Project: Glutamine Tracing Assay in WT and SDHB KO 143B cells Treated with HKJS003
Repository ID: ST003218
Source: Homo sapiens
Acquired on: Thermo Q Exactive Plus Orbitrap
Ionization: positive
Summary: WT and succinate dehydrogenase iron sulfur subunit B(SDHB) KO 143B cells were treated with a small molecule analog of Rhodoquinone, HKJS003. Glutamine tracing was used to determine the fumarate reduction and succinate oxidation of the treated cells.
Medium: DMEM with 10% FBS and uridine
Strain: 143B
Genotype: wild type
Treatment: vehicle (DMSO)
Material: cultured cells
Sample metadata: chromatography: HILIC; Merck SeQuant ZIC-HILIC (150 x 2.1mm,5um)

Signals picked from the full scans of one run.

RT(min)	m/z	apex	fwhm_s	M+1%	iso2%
7.45	247.058	1.3e6	10	7	-
7.45	168.077	7.0e5	10	8	-
7.47	75.100	9.2e5	19	-	-
7.64	338.050	8.6e5	13	-	-
7.64	499.057	7.8e5	13	-	-
7.64	717.061	6.9e5	13	6	40
7.64	497.060	6.1e5	13	-	-
7.64	448.051	4.7e5	13	-	-
7.66	713.067	1.6e6	13	7	73
7.66	711.070	1.4e6	12	7	-
7.66	446.054	8.1e5	13	-	-
7.66	340.047	7.2e5	13	-	-
7.66	444.057	6.6e5	13	-	-
7.66	709.073	6.6e5	14	8	-
7.66	501.055	5.7e5	13	-	-
7.66	336.053	4.7e5	13	-	-
7.71	282.118	6.2e5	9	12	-
7.74	212.095	1.3e7	36	-	-
7.74	214.091	6.2e5	36	-	-
7.76	120.066	2.0e7	6	-	-
7.76	88.076	4.5e6	6	-	-
7.76	289.157	6.4e5	16	-	-
7.76	247.140	5.4e5	11	-	-
7.76	205.069	4.7e5	6	-	-
7.78	74.061	5.1e6	7	-	-
7.78	263.074	5.3e5	13	12	-
7.78	260.172	4.8e5	11	-	-
7.81	74.097	1.6e7	6	-	-
7.81	164.030	9.3e5	13	-	-
7.83	203.053	1.5e6	13	7	-
7.83	391.102	1.1e6	10	14	-
7.83	250.051	8.2e5	13	-	-
7.83	406.132	4.8e5	11	16	-
7.85	102.055	8.4e6	11	4	-
7.85	234.077	4.5e6	11	8	4
7.85	111.092	1.7e6	11	8	-
7.85	115.123	7.0e5	108	-	-
7.85	194.103	6.6e5	14	-	-
7.88	120.066	3.9e7	9	5	1
7.88	74.061	7.8e6	9	3	-
7.88	213.099	1.0e6	39	-	-
7.88	251.124	7.5e5	10	10	-
7.90	88.076	5.1e6	10	-	-
7.90	335.095	1.3e6	9	14	-
7.93	156.077	8.0e6	13	-	-
7.97	280.092	3.3e7	14	9	1
7.97	74.097	2.0e7	17	-	-
7.97	296.066	4.1e6	16	9	6
7.97	491.180	5.3e5	13	-	-
8.00	104.107	6.8e6	7	-	-
8.00	132.066	4.0e6	14	-	-
8.00	269.095	9.2e5	10	31	-
8.00	86.061	7.4e5	16	-	-
8.00	221.019	7.2e5	16	-	-
8.02	336.087	1.4e6	14	-	-
8.02	665.746	5.5e5	9	52	-
8.02	361.087	5.3e5	14	-	-
8.04	537.195	1.2e7	11	17	4
8.04	526.198	6.8e6	10	50	-
8.04	258.099	2.0e6	16	-	-
8.04	794.298	1.7e6	9	30	-
8.04	654.749	1.7e6	10	61	-
8.04	553.169	8.5e5	11	24	-
8.07	132.077	1.5e8	14	4	-
8.07	104.107	8.1e6	7	6	-
8.07	258.096	2.3e6	14	-	-
8.07	133.074	2.1e6	13	-	-
8.07	389.179	1.5e6	11	12	-
8.07	397.646	1.3e6	13	39	-
8.07	258.092	1.0e6	14	-	-
8.07	230.186	6.1e5	13	-	-
8.07	258.133	5.6e5	23	-	-
8.09	515.213	2.1e7	10	18	4
8.09	90.055	7.3e6	14	3	-
8.09	133.080	6.4e6	9	11	-
8.09	91.053	2.1e6	13	-	-
8.09	284.107	2.1e6	13	9	-
8.09	114.067	1.1e6	17	-	-
8.09	126.022	9.8e5	4	-	-
8.09	125.000	7.6e5	13	-	-
8.09	283.110	5.2e5	11	-	-
8.12	258.110	3.9e8	16	9	1
8.12	130.050	2.0e6	4	-	-
8.12	362.084	2.0e6	16	-	-
8.12	135.060	1.9e6	4	-	-
8.12	184.073	1.7e6	16	-	-
8.12	259.108	1.2e6	13	-	-
8.12	262.103	1.1e6	10	-	-
8.14	74.097	2.3e7	20	-	-
8.14	113.108	3.9e6	87	-	-
8.14	129.066	2.0e6	10	-	-
8.14	111.092	1.8e6	30	-	-
8.14	446.159	1.2e6	14	-	-
8.14	469.198	4.3e5	16	-	-
8.16	104.108	6.3e6	8	-	-
8.16	88.076	5.4e6	28	-	-
8.16	316.140	1.5e6	13	-	-
8.16	405.209	1.4e6	11	-	-
8.16	136.077	1.1e6	10	-	-
8.16	138.068	8.8e5	4	-	-
8.19	135.067	1.7e6	8	-	-
8.19	348.070	5.1e5	10	-	-
8.19	98.097	5.1e5	113	-	-
8.23	136.059	3.4e6	14	7	-
8.23	136.048	6.6e5	13	-	-
8.23	154.100	6.4e5	16	-	-
8.23	154.067	6.4e5	17	-	-
8.23	229.118	6.1e5	14	-	-
8.23	167.049	5.1e5	14	-	-
8.26	89.055	1.1e8	6	-	-
8.26	126.022	7.9e6	16	4	6
8.26	154.080	2.8e6	13	-	-
8.26	170.058	2.6e6	13	-	-
8.26	176.087	1.3e6	13	-	-
8.26	171.077	9.7e5	14	-	-
8.28	153.084	2.2e7	16	-	-
8.28	147.077	1.7e7	13	5	2
8.28	107.079	1.1e7	10	-	-
8.28	153.090	8.2e6	16	15	9
8.28	152.081	1.9e6	13	-	-
8.28	110.027	9.4e5	14	-	-
8.28	83.060	9.2e5	14	-	-
8.28	148.074	5.4e5	16	-	-
8.28	87.049	4.7e5	10	-	-
8.28	363.087	4.5e5	13	-	-
8.28	152.093	4.5e5	11	-	-
8.28	217.083	4.3e5	14	-	-
8.30	154.087	5.3e8	16	0	1
8.30	136.064	4.6e8	16	0	1
8.30	89.055	1.1e8	10	-	-
8.30	135.061	2.0e7	16	-	-
8.30	130.050	1.7e7	16	7	-
8.30	88.052	4.7e6	14	-	-
8.30	84.045	3.5e6	14	7	-
8.30	107.066	2.2e6	14	-	-
8.30	134.057	1.4e6	14	-	-
8.30	152.087	4.3e5	14	-	-
8.33	177.090	3.0e7	16	3	1
8.33	664.117	5.7e6	13	27	8
8.33	82.052	5.8e5	14	-	-
8.33	137.067	5.7e5	7	-	-
8.35	146.092	2.2e6	13	-	-
8.35	90.092	1.4e6	71	-	-
8.35	154.076	1.1e6	13	-	-
8.35	136.053	9.6e5	6	-	-
8.35	307.167	9.4e5	16	-	-
8.35	89.058	8.7e5	11	-	-
8.35	89.052	7.3e5	18	-	-
8.35	136.055	6.8e5	17	-	-
8.35	154.107	6.7e5	14	-	-
8.35	136.080	5.8e5	14	-	-
8.37	123.056	1.6e6	16	-	-
8.37	72.081	1.3e6	63	-	-
8.42	176.069	6.5e6	21	-	-
8.42	158.059	8.2e5	20	-	-
8.42	158.046	5.3e5	20	-	-
8.45	74.097	2.4e7	10	-	-
8.45	195.088	7.3e5	13	-	-
8.45	190.071	6.3e5	10	-	-
8.45	196.085	5.0e5	10	-	-
8.45	192.043	4.6e5	21	-	-
8.47	171.149	6.1e6	51	-	-
8.47	88.076	5.6e6	20	-	-
8.47	234.077	8.2e5	10	-	-
8.47	198.051	6.2e5	9	-	-
8.47	365.105	4.3e5	7	-	-
8.49	113.108	4.1e6	27	-	-
8.49	90.055	3.0e6	7	-	-
8.49	90.092	1.4e6	16	-	-
8.52	110.072	2.9e6	27	-	-
8.56	74.097	2.2e7	7	-	-
8.56	144.982	6.3e5	161	-	-
8.59	156.077	1.6e7	26	-	-
8.59	111.092	2.1e6	31	-	-
8.59	361.183	9.7e5	13	11	9
8.61	151.071	4.7e6	4	-	-
8.61	107.066	2.1e6	6	-	-
8.61	104.071	1.6e6	13	-	-
8.61	133.060	1.6e6	4	-	-
8.61	227.114	1.4e6	13	12	-
8.61	150.067	1.2e6	4	-	-
8.61	153.071	1.0e6	4	-	-
8.61	315.102	8.6e5	13	16	-
8.64	308.091	2.5e7	11	9	4
8.64	313.108	1.3e7	11	-	-
8.64	314.105	9.4e6	11	2	4
8.64	88.058	7.6e6	6	-	-
8.64	309.088	4.4e6	11	-	-
8.64	330.073	3.9e6	14	8	5
8.64	311.102	2.6e6	11	25	-
8.64	335.090	2.3e6	14	-	-
8.64	312.098	1.6e6	11	-	-
8.64	336.087	1.6e6	14	-	-
8.64	179.049	1.1e6	11	-	-
8.64	100.113	8.7e5	140	12	-
8.64	346.047	8.0e5	14	-	-
8.64	134.063	6.8e5	7	-	-
8.64	331.069	6.3e5	16	30	-
8.64	132.056	6.2e5	7	-	-
8.64	86.061	5.4e5	16	-	-
8.64	351.064	4.6e5	16	-	-
8.64	133.054	4.5e5	6	-	-
8.66	74.097	2.6e7	14	-	-
8.66	110.072	4.4e6	11	6	-
8.66	86.052	2.8e6	6	-	-
8.66	157.080	1.2e6	33	12	-
8.66	72.081	1.2e6	18	-	-
8.66	104.062	6.8e5	6	-	-
8.68	106.050	1.3e6	14	-	-
8.68	86.045	1.1e6	7	-	-
8.68	213.099	6.5e5	21	-	-
8.71	89.055	1.8e7	13	-	-
8.71	88.058	1.5e7	6	-	-
8.71	87.055	6.1e5	11	-	-
8.71	172.074	4.3e5	11	-	-
8.73	153.077	7.3e7	11	-	-
8.73	154.074	6.6e7	11	-	-
8.73	148.061	2.3e7	11	17	18
8.73	135.067	2.3e7	13	-	-
8.73	149.058	1.9e7	11	18	18
8.73	151.071	1.5e7	11	-	-
8.73	152.068	1.3e7	13	-	-
8.73	130.050	8.4e6	13	17	15
8.73	131.047	6.2e6	8	18	18
8.73	133.060	5.3e6	11	-	-
8.73	84.045	4.8e6	11	-	-
8.73	106.069	4.7e6	10	-	-
8.73	134.057	4.3e6	11	-	-
8.73	107.066	4.2e6	10	-	-
8.73	216.063	4.1e6	11	5	-
8.73	85.042	3.8e6	13	-	-
8.73	86.052	3.6e6	7	-	-
8.73	152.074	3.3e6	13	-	-
8.73	87.049	3.3e6	11	-	-
8.73	176.093	1.9e6	11	-	-
8.73	102.055	1.6e6	11	-	-
8.73	103.052	1.2e6	10	-	-
8.73	134.063	1.2e6	8	-	-
8.73	85.048	1.2e6	11	-	-
8.73	238.045	9.6e5	10	-	-
8.73	86.097	9.4e5	21	-	-
8.73	105.059	9.3e5	13	-	-
8.73	155.081	7.0e5	11	-	-
8.73	198.053	4.9e5	10	-	-
8.73	136.051	4.6e5	10	-	-
8.73	118.061	4.4e5	13	-	-
8.75	89.055	1.7e7	13	-	-
8.75	399.145	8.9e6	10	12	8
8.75	171.077	6.1e5	13	-	-
8.75	402.135	6.0e5	10	-	-
8.78	262.051	5.5e6	28	4	4
8.78	159.077	1.6e6	11	-	-
8.78	400.142	8.8e5	16	-	-
8.78	246.156	5.7e5	10	-	-
8.80	206.055	4.8e6	18	6	-
8.80	131.047	4.8e6	6	-	-
8.80	86.097	1.7e6	20	-	-
8.80	176.103	1.6e6	11	-	-
8.80	222.029	8.3e5	17	-	-
8.80	98.985	7.4e5	6	-	-
8.80	184.060	5.6e5	16	-	-
8.80	153.084	4.7e5	11	-	-
8.82	113.108	4.2e6	20	-	-
8.82	395.161	9.5e5	18	18	-
8.85	184.074	3.7e8	17	5	1
8.85	125.000	1.8e6	17	-	-
8.87	367.139	8.6e7	13	10	2
8.87	389.122	2.2e6	13	20	-
8.87	185.071	1.4e6	16	-	-
8.87	104.107	1.3e6	10	-	-
8.87	582.211	5.2e5	11	37	-
8.87	166.026	4.6e5	16	-	-
8.90	74.097	2.6e7	13	-	-
8.90	550.206	3.2e6	10	14	7
8.90	427.106	3.0e6	14	15	4
8.90	184.065	2.4e6	20	-	-
8.90	184.067	2.3e6	16	-	-
8.90	184.063	1.2e6	16	-	-
8.90	162.076	7.8e5	14	-	-
8.90	572.188	7.3e5	10	17	-
8.90	83.061	7.2e5	23	-	-
8.90	184.087	5.5e5	16	-	-
8.90	184.092	5.3e5	10	-	-
8.94	184.057	6.4e5	13	-	-
8.97	184.089	7.1e5	9	-	-
8.99	104.107	1.1e6	7	8	-
9.01	113.108	4.2e6	6	-	-
9.06	428.037	5.8e5	14	18	-
9.06	98.097	5.3e5	44	-	-
9.09	96.081	8.9e5	107	-	-
9.09	395.109	5.3e5	10	-	-
9.11	74.097	2.7e7	10	-	-
9.11	90.092	1.5e6	19	-	-
9.13	212.043	7.4e6	11	4	1
9.16	74.097	2.4e7	7	-	-
9.16	608.089	5.0e6	13	60	15
9.16	138.055	2.3e6	11	8	3
9.16	405.010	9.3e5	13	11	-
9.16	653.147	7.0e5	14	-	-
9.16	422.036	6.4e5	13	-	-
9.16	630.072	4.8e5	16	58	-
9.16	168.066	4.6e5	10	-	-
9.18	204.087	4.4e6	11	7	5
9.18	205.084	2.2e6	11	9	14
9.18	187.073	1.1e6	11	10	15
9.18	139.052	1.0e6	10	7	13
9.18	144.066	8.5e5	10	-	-
9.18	654.145	4.9e5	14	22	19
9.23	104.107	3.7e6	6	-	-
9.23	111.092	2.4e6	20	-	-
9.28	88.076	6.1e6	37	-	-
9.28	90.092	1.6e6	12	-	-
9.35	96.081	9.8e5	22	-	-
9.37	156.077	3.7e6	17	8	-
9.40	277.140	3.3e6	12	14	3
9.40	282.156	1.4e6	12	5	-
9.40	299.122	5.9e5	10	15	-
9.42	262.151	5.1e5	12	-	-
9.44	90.092	1.6e6	10	-	-
9.47	232.141	1.0e6	9	10	15
9.56	90.092	1.7e6	9	-	-
9.59	74.097	2.6e7	6	-	-
9.64	335.074	8.6e5	11	10	-
9.66	223.075	8.3e6	14	7	4
9.66	245.057	5.8e5	17	9	-
9.66	88.022	5.0e5	14	-	-
9.66	134.027	4.3e5	13	-	-
9.68	320.021	6.5e5	19	-	-
9.71	278.994	6.0e5	19	-	-
9.73	88.076	5.8e6	24	-	-
9.83	74.097	2.6e7	9	-	-
9.83	131.163	1.8e6	7	-	-
9.85	104.107	7.4e6	20	-	-
9.88	72.081	1.3e6	52	-	-
9.92	88.076	6.2e6	20	-	-
9.92	131.163	1.9e6	27	-	-
9.92	96.081	1.1e6	29	-	-
9.95	508.003	2.8e6	14	18	6
9.97	104.107	1.3e7	7	-	-
10.00	405.010	2.4e6	13	9	3
10.00	584.089	1.1e6	13	19	6
10.00	422.036	8.0e5	13	12	-
10.00	612.121	4.3e5	14	24	-
10.04	74.097	2.6e7	12	0	-
10.07	105.111	7.5e5	23	-	-
10.12	74.097	2.6e7	6	0	-
10.16	74.097	2.7e7	6	-	-
10.24	283.019	8.8e5	13	8	-
10.24	306.095	6.2e5	12	14	-
10.24	225.016	5.4e5	12	-	-
10.24	127.039	5.3e5	12	-	-
10.26	114.092	1.2e6	269	-	-
10.26	83.061	6.7e5	225	-	-
10.26	350.156	5.4e5	12	17	-
10.28	305.098	6.3e5	12	-	-
10.31	122.072	6.8e5	36	-	-
10.33	131.163	1.8e6	23	-	-
10.33	265.112	1.8e6	32	14	5
10.36	74.097	2.9e7	16	-	-
10.38	104.107	2.9e6	6	-	-
10.48	74.097	2.9e7	13	-	-
10.48	397.165	7.5e5	27	-	-
10.55	203.150	1.7e6	17	10	-
10.57	242.642	7.1e5	14	31	-
10.62	88.076	6.3e6	35	-	-
10.62	90.092	1.8e6	61	-	-
10.64	72.081	1.4e6	29	-	-
10.79	102.128	5.1e5	211	8	-
10.81	618.177	6.5e5	10	-	-
10.81	619.174	6.0e5	13	46	13
10.81	613.160	5.4e5	12	58	30
10.89	74.097	2.9e7	27	-	-
10.89	249.072	4.9e5	13	9	-
10.93	502.003	6.1e5	14	10	-
10.96	484.976	8.2e5	16	11	-
11.03	114.092	1.3e6	51	-	-
11.05	131.163	1.8e6	32	-	-
11.05	96.081	1.1e6	55	-	-
11.15	74.097	2.8e7	10	-	-
11.15	90.092	1.8e6	26	-	-
11.17	72.081	1.3e6	9	-	-
11.20	74.097	2.9e7	12	-	-
11.20	104.107	8.9e5	6	-	-
11.29	88.076	6.6e6	9	-	-
11.29	189.160	1.4e6	16	10	-
11.29	72.081	1.4e6	7	-	-
11.32	131.163	1.9e6	29	-	-
11.39	74.097	2.9e7	16	-	-
11.39	90.092	1.9e6	19	-	-
11.39	133.097	1.4e6	17	7	-
11.41	111.092	2.6e6	141	-	-
11.41	116.071	1.7e6	19	5	-
11.41	70.066	4.9e5	212	-	-
11.41	115.087	4.6e5	22	-	-
11.65	144.102	8.1e5	20	10	-
11.65	372.035	4.5e5	58	-	-
11.68	74.097	3.2e7	17	0	-
11.68	111.092	2.6e6	7	-	-
11.68	90.092	1.9e6	13	-	-
11.68	161.129	1.5e6	22	9	-
